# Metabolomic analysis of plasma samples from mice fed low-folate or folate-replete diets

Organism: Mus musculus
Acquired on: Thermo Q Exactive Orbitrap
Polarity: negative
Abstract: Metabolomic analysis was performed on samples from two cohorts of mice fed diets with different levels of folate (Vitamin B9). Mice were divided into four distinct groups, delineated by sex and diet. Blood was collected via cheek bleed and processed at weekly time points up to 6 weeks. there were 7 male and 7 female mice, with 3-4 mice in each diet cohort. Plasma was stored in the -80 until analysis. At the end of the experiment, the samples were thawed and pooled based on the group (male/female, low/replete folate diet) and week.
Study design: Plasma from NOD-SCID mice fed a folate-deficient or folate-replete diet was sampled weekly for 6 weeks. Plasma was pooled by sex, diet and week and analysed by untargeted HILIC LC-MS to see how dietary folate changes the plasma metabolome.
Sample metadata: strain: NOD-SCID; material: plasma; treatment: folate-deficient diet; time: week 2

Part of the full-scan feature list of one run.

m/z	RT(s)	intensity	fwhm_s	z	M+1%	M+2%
803.073	1070	1.3e5	9	-	-	-
767.752	1070	8.6e4	8	-	-	-
122.932	1070	6.3e4	6	-	-	-
126.056	1070	5.5e4	14	-	-	-
754.422	1071	7.3e4	10	-	-	-
103.413	1071	5.7e4	6	-	-	-
163.015	1073	2.0e5	22	-	-	-
772.749	1073	1.8e5	13	-	-	-
124.002	1073	1.5e5	20	-	-	-
162.949	1073	1.4e5	5	-	-	-
168.962	1073	1.2e5	21	-	-	-
102.990	1073	1.1e5	21	-	-	-
91.638	1073	1.0e5	23	-	-	-
244.964	1073	9.4e4	9	-	-	-
240.951	1073	6.4e4	7	-	-	-
228.943	1074	4.5e5	16	-	-	-
134.973	1074	3.0e5	22	-	-	-
122.963	1074	2.7e5	8	-	-	-
162.970	1074	2.0e5	21	-	-	-
100.002	1074	1.3e5	18	-	-	-
356.905	1074	1.2e5	14	-	-	-
122.931	1074	1.1e5	15	-	-	-
180.971	1074	9.5e4	18	-	-	-
180.927	1074	9.1e4	21	-	-	-
468.856	1074	8.9e4	16	-	-	-
184.964	1074	8.7e4	10	-	-	-
188.871	1074	8.6e4	20	-	-	-
246.898	1074	8.0e4	10	-	-	-
970.689	1075	3.4e5	15	-	-	-
767.418	1075	2.9e5	17	-	-	-
185.972	1075	1.6e5	15	-	-	-
420.865	1075	1.0e5	10	-	-	-
277.925	1076	4.4e5	15	-	-	-
295.406	1076	4.0e5	15	-	-	-
666.283	1076	3.3e5	10	2	64	-
480.854	1076	3.0e5	17	-	-	-
171.961	1076	2.9e5	18	-	-	-
772.250	1076	2.7e5	12	-	-	-
613.301	1076	2.7e5	13	-	-	-
237.933	1076	2.4e5	13	-	-	-
162.951	1076	2.2e5	14	-	-	-
142.983	1076	2.0e5	20	-	-	-
522.864	1076	1.7e5	8	-	-	-
878.214	1076	1.4e5	15	2	93	-
103.413	1076	1.3e5	8	-	-	-
315.402	1076	1.2e5	17	-	-	-
183.984	1076	1.1e5	10	-	-	-
378.887	1076	1.1e5	14	-	-	-
416.900	1077	3.7e5	13	-	-	-
482.871	1077	3.3e5	12	-	-	-
91.640	1077	3.0e5	15	-	-	-
256.927	1077	3.0e5	18	-	-	-
789.409	1077	2.9e5	20	-	-	-
825.230	1077	2.3e5	12	-	-	-
792.245	1077	2.2e5	15	2	68	-
156.955	1077	2.1e5	12	-	-	-
362.892	1077	2.0e5	16	-	-	-
580.313	1077	2.0e5	8	2	82	-
182.989	1077	2.0e5	24	-	-	-
560.318	1077	2.0e5	18	2	99	-
343.897	1077	1.8e5	14	-	-	-
164.978	1077	1.8e5	21	-	-	-
696.775	1077	1.4e5	12	-	-	-
185.977	1077	1.2e5	17	-	-	-
401.080	1077	9.1e4	10	-	-	-
802.741	1078	3.9e5	20	-	-	-
400.842	1078	3.1e5	16	-	-	-
270.929	1078	3.0e5	17	-	-	-
334.876	1078	2.9e5	17	-	-	-
400.847	1078	2.8e5	13	-	-	-
633.297	1078	2.8e5	13	2	58	-
950.693	1078	2.4e5	18	-	-	-
898.210	1078	2.4e5	7	-	-	-
754.087	1078	2.4e5	20	-	-	-
389.878	1078	2.2e5	15	-	-	-
873.383	1078	1.6e5	22	-	-	-
100.219	1078	9.2e4	16	-	-	-
83.726	1078	9.1e4	14	-	-	-
334.735	1078	7.1e4	12	-	-	-
269.928	1079	3.7e5	18	-	-	-
188.931	1079	2.9e5	18	-	-	-
190.955	1079	2.9e5	22	-	-	-
719.266	1079	2.9e5	15	2	122	-
739.262	1079	2.8e5	14	-	-	-
686.281	1079	2.6e5	12	2	75	-
400.891	1079	2.4e5	17	-	-	-
122.963	1079	2.1e5	15	-	-	-
296.920	1079	1.9e5	18	-	-	-
683.443	1079	1.8e5	21	-	-	-
228.842	1079	1.8e5	17	-	-	-
692.785	1079	1.7e5	13	-	-	-
845.230	1079	1.7e5	12	2	82	-
951.193	1079	1.1e5	12	-	-	-
73.728	1079	7.5e4	18	-	-	-
82.087	1079	6.9e4	12	-	-	-
73.978	1079	5.9e4	13	-	-	-
732.095	1081	2.5e5	24	-	-	-
303.910	1081	2.0e5	18	-	-	-
189.009	1081	7.6e4	22	-	-	-
121.959	1081	6.5e4	18	-	-	-
162.904	1082	1.8e5	21	-	-	-
228.838	1082	1.4e5	17	-	-	-
402.885	1082	1.0e5	22	-	-	-
161.952	1082	6.6e4	9	-	-	-
200.958	1082	6.3e4	19	-	-	-
162.954	1083	4.7e5	20	-	-	-
162.955	1083	3.1e5	9	-	-	-
141.982	1083	1.4e5	24	-	-	-
123.003	1083	1.1e5	16	-	-	-
454.353	1083	1.1e5	17	-	-	-
707.773	1083	6.9e4	12	-	-	-
291.895	1083	6.3e4	10	-	-	-
377.984	1083	5.5e4	9	-	-	-
246.930	1084	9.4e4	10	-	-	-
306.922	1084	8.9e4	7	-	-	-
162.973	1084	8.4e4	14	-	-	-
768.085	1084	8.0e4	9	-	-	-
372.894	1084	7.1e4	14	-	-	-
123.971	1085	2.9e5	7	-	-	-
803.073	1085	9.6e4	8	-	-	-
110.072	1085	4.7e4	12	-	-	-
696.774	1086	1.0e5	8	-	-	-
123.004	1086	8.0e4	7	-	-	-
222.915	1088	9.5e4	14	-	-	-
860.385	1088	8.1e4	7	-	-	-
438.867	1088	3.8e4	9	-	-	-
122.973	1089	1.4e5	8	-	-	-
825.398	1089	6.5e4	7	-	-	-
762.094	1091	6.7e4	7	-	-	-
889.722	1092	7.0e4	8	3	84	-
180.959	1092	6.5e4	13	-	-	-
797.415	1092	6.1e4	8	-	-	-
869.726	1092	5.6e4	6	-	-	-
317.922	1092	4.2e4	10	-	-	-
339.900	1093	1.7e5	11	-	-	-
596.824	1093	1.3e5	11	-	-	-
490.859	1093	1.2e5	11	-	-	-
730.774	1093	1.2e5	7	-	-	-
816.743	1093	9.8e4	9	-	-	-
551.827	1093	9.5e4	7	-	-	-
746.748	1093	9.2e4	8	-	-	-
624.809	1093	8.7e4	9	-	-	-
156.944	1093	8.5e4	25	-	-	-
657.794	1093	8.0e4	9	-	-	-
677.792	1093	7.3e4	9	-	-	-
836.740	1093	7.3e4	9	-	-	-
571.825	1093	6.2e4	9	-	-	-
905.695	1093	5.6e4	8	-	-	-
184.962	1093	5.5e4	11	-	-	-
134.986	1093	4.3e4	19	-	-	-
922.706	1093	4.2e4	6	-	-	-
318.923	1095	4.6e5	13	1	4	-
252.951	1095	2.3e5	12	-	-	-
392.882	1095	2.2e5	11	-	-	-
424.887	1095	1.8e5	13	-	-	-
808.757	1095	1.2e5	9	-	-	-
286.917	1095	1.0e5	11	-	-	-
779.735	1095	1.0e5	8	-	-	-
604.811	1095	9.7e4	11	-	-	-
914.722	1095	9.3e4	8	-	-	-
710.778	1095	9.0e4	11	-	-	-
296.941	1095	8.4e4	12	-	-	-
799.731	1095	8.3e4	8	1	36	-
868.058	1095	8.1e4	6	-	-	-
530.851	1095	8.0e4	14	-	-	-
783.757	1095	7.4e4	9	3	98	-
640.782	1095	7.1e4	11	-	-	-
702.791	1095	5.7e4	7	-	-	-
878.710	1095	5.0e4	12	-	-	-
518.842	1095	4.1e4	8	-	-	-
384.895	1096	3.8e5	12	-	-	-
359.896	1096	1.8e5	12	-	-	-
673.770	1096	8.5e4	10	-	-	-
211.958	1096	8.3e4	13	-	-	-
620.786	1096	7.4e4	8	-	-	-
587.799	1096	7.1e4	7	-	-	-
852.715	1096	5.9e4	8	-	-	-
832.713	1096	5.6e4	7	-	-	-
351.909	1096	4.9e4	6	-	-	-
278.930	1097	3.7e5	13	-	-	-
72.970	1097	2.1e5	5	-	-	-
408.856	1097	1.9e5	10	-	-	-
355.874	1097	1.8e5	8	-	-	-
734.739	1097	1.3e5	8	-	-	-
375.870	1097	1.3e5	8	-	-	-
693.766	1097	1.1e5	8	-	-	-
726.751	1097	9.2e4	7	-	-	-
946.671	1097	7.4e4	7	-	-	-
567.803	1097	7.3e4	7	-	-	-
302.949	1097	5.7e4	11	-	-	-
284.899	1097	4.6e4	12	-	-	-
368.921	1097	4.6e4	8	-	-	-
807.719	1097	3.9e4	7	3	118	-
456.835	1098	2.9e5	12	-	-	-
522.807	1098	1.9e5	12	-	-	-
628.773	1098	1.7e5	8	-	-	-
840.706	1098	1.5e5	8	-	-	-
562.800	1098	1.2e5	12	-	-	-
125.900	1098	1.0e5	48	-	-	-
116.929	1098	9.3e4	21	-	-	-
363.860	1098	6.6e4	6	-	-	-
754.736	1098	5.8e4	5	-	-	-
648.770	1098	5.8e4	7	-	-	-
595.786	1098	5.3e4	6	-	-	-
787.721	1098	4.5e4	7	-	-	-
461.838	1098	4.4e4	11	-	-	-
701.752	1098	4.3e4	7	-	-	-
328.889	1098	3.9e4	12	-	-	-
236.977	1098	3.9e4	8	-	-	-
668.765	1098	3.7e4	7	-	-	-
856.680	1099	9.0e4	7	-	-	-
750.714	1099	8.9e4	7	-	-	-
106.994	1099	8.8e4	17	-	-	-
196.985	1099	8.4e4	14	-	-	-
145.986	1099	6.7e4	12	-	-	-
681.757	1099	5.0e4	8	-	-	-
469.825	1099	4.5e4	10	-	-	-
383.857	1099	4.3e4	5	-	-	-
262.956	1099	4.1e4	12	-	-	-
636.760	1099	3.9e4	7	-	-	-
684.742	1099	3.8e4	6	-	-	-
962.644	1099	3.6e4	6	-	-	-
538.781	1101	1.3e5	11	-	-	-
125.005	1101	1.1e5	18	-	-	-
578.774	1101	8.7e4	8	-	-	-
131.013	1101	8.6e4	13	-	-	-
424.830	1101	7.6e4	8	1	35	-
288.896	1101	6.1e4	11	-	-	-
872.654	1101	6.0e4	6	-	-	-
477.812	1101	4.9e4	6	-	-	-
575.790	1101	4.5e4	8	-	-	-
603.773	1101	4.4e4	5	-	-	-
978.618	1101	4.0e4	5	-	-	-
664.743	1101	4.0e4	5	-	-	-
583.777	1101	3.9e4	6	-	-	-
644.748	1102	9.1e4	8	-	-	-
660.721	1102	8.1e4	10	-	-	-
766.688	1102	7.4e4	7	-	-	-
782.662	1102	5.4e4	8	-	-	-
888.626	1102	5.0e4	6	-	-	-
485.799	1102	4.8e4	8	-	-	-
474.807	1102	4.4e4	10	-	-	-
652.734	1102	3.8e4	5	-	-	-
366.845	1103	4.0e5	17	-	-	-
432.817	1103	3.3e5	12	1	9	17
472.809	1103	2.0e5	12	-	-	-
180.933	1103	6.4e4	18	-	-	-
227.932	1103	5.4e4	13	-	-	-
440.804	1103	5.0e4	8	-	-	-
184.930	1103	5.0e4	16	-	-	-
352.869	1103	4.4e4	16	-	-	-
230.931	1103	4.4e4	14	-	-	-
599.751	1103	3.8e4	6	-	-	-
493.786	1103	3.7e4	12	-	-	-
296.902	1103	3.7e4	8	-	-	-
619.748	1103	3.6e4	5	-	-	-
200.942	1104	4.2e5	18	-	-	-
123.902	1104	2.9e5	23	-	-	-
488.783	1104	1.6e5	25	-	-	-
246.904	1104	1.3e5	18	-	-	-
554.756	1104	1.2e5	23	-	-	-
125.900	1104	1.1e5	17	-	-	-
594.748	1104	6.7e4	13	-	-	-
368.843	1104	6.4e4	16	-	-	-
676.697	1104	6.2e4	14	1	41	38
164.959	1104	4.5e4	10	-	-	-
716.689	1104	4.2e4	5	-	-	-
490.781	1104	4.0e4	28	-	-	-
448.791	1105	2.9e5	27	1	9	26
140.940	1105	1.5e5	16	-	-	-
384.817	1105	8.1e4	22	-	-	-
798.636	1105	5.7e4	13	-	-	-
158.950	1105	5.4e4	17	-	-	-
243.905	1105	4.6e4	12	-	-	-
509.760	1105	4.0e4	15	-	-	-
382.819	1107	3.3e5	25	-	-	-
570.730	1107	1.1e5	21	-	-	-
610.724	1107	5.5e4	25	-	-	-
626.698	1107	4.6e4	19	-	-	-
238.898	1107	4.1e4	16	-	-	-
222.924	1108	2.6e5	16	-	-	-
504.757	1108	1.3e5	24	-	-	-
320.844	1108	8.8e4	16	-	-	-
586.704	1108	8.7e4	21	-	-	-
304.870	1108	6.5e4	14	-	-	-
141.974	1108	5.2e4	16	-	-	-
506.755	1108	5.1e4	21	-	-	-
814.609	1108	5.0e4	19	-	-	-
398.793	1109	2.7e5	18	-	-	-
464.765	1109	2.3e5	23	1	8	30
194.909	1109	1.7e5	14	-	-	-
74.968	1109	1.4e5	19	-	-	-
156.914	1109	1.1e5	13	-	-	-
400.791	1109	8.1e4	19	-	-	-
294.826	1109	8.0e4	11	-	-	-
536.705	1109	5.7e4	13	-	-	-
692.671	1109	5.6e4	19	-	-	-
588.702	1109	4.0e4	18	-	-	-
618.653	1109	3.9e4	13	-	-	-
572.728	1109	3.7e4	22	-	-	-
358.800	1110	3.4e5	16	-	-	-
216.916	1110	1.6e5	15	-	-	-
480.738	1110	1.5e5	17	-	-	-
172.926	1110	1.2e5	15	-	-	-
520.731	1110	1.0e5	18	-	-	-
97.984	1110	1.0e5	17	-	-	-
360.798	1110	1.0e5	15	-	-	-
336.818	1110	9.8e4	11	-	-	-
482.736	1110	7.1e4	16	-	-	-
172.918	1110	5.6e4	21	-	-	-
708.644	1110	4.6e4	19	-	-	-
116.955	1110	4.2e4	15	-	-	-
376.772	1110	4.1e4	12	-	-	-
224.922	1110	3.6e4	16	-	-	-
89.025	1111	3.8e5	57	-	-	-
292.828	1111	2.7e5	13	-	-	-
414.767	1111	1.4e5	16	-	-	-
374.774	1111	1.1e5	13	-	-	-
496.712	1111	7.3e4	15	-	-	-
602.678	1111	6.1e4	17	-	-	-
416.765	1111	5.2e4	15	-	-	-
830.583	1111	4.8e4	16	-	-	-
430.741	1111	4.4e4	12	-	-	-
522.729	1111	4.0e4	18	-	-	-
846.559	1114	3.6e4	13	-	-	-
154.063	1116	4.3e4	42	-	-	-
91.022	1119	3.6e5	15	-	-	-
80.965	1122	2.6e5	17	-	-	-
76.970	1124	3.3e5	5	-	-	-
94.993	1127	2.2e5	39	-	-	-
91.022	1135	3.4e5	12	-	-	-
121.030	1135	2.4e5	18	-	-	-
80.965	1139	2.5e5	13	-	-	-
114.936	1139	4.4e4	15	-	-	-
121.030	1141	2.3e5	12	-	-	-
91.022	1143	3.5e5	16	-	-	-
94.993	1144	2.5e5	18	-	-	-
125.900	1147	7.7e4	30	-	-	-
94.993	1154	2.6e5	9	-	-	-
91.022	1155	3.0e5	12	-	-	-
80.965	1155	2.4e5	13	-	-	-
121.030	1155	2.3e5	16	-	-	-
90.972	1160	1.1e5	62	-	-	-
116.929	1165	1.4e5	43	-	-	-
91.022	1166	3.5e5	7	-	-	-
121.030	1166	2.4e5	23	-	-	-
80.965	1172	2.4e5	9	-	-	-
91.022	1176	3.5e5	11	-	-	-
76.970	1177	3.3e5	50	-	-	-
114.936	1177	4.8e4	24	-	-	-
89.025	1178	3.8e5	38	-	-	-
94.993	1180	2.8e5	26	-	-	-
91.022	1183	3.6e5	12	-	-	-
80.965	1184	2.4e5	11	-	-	-
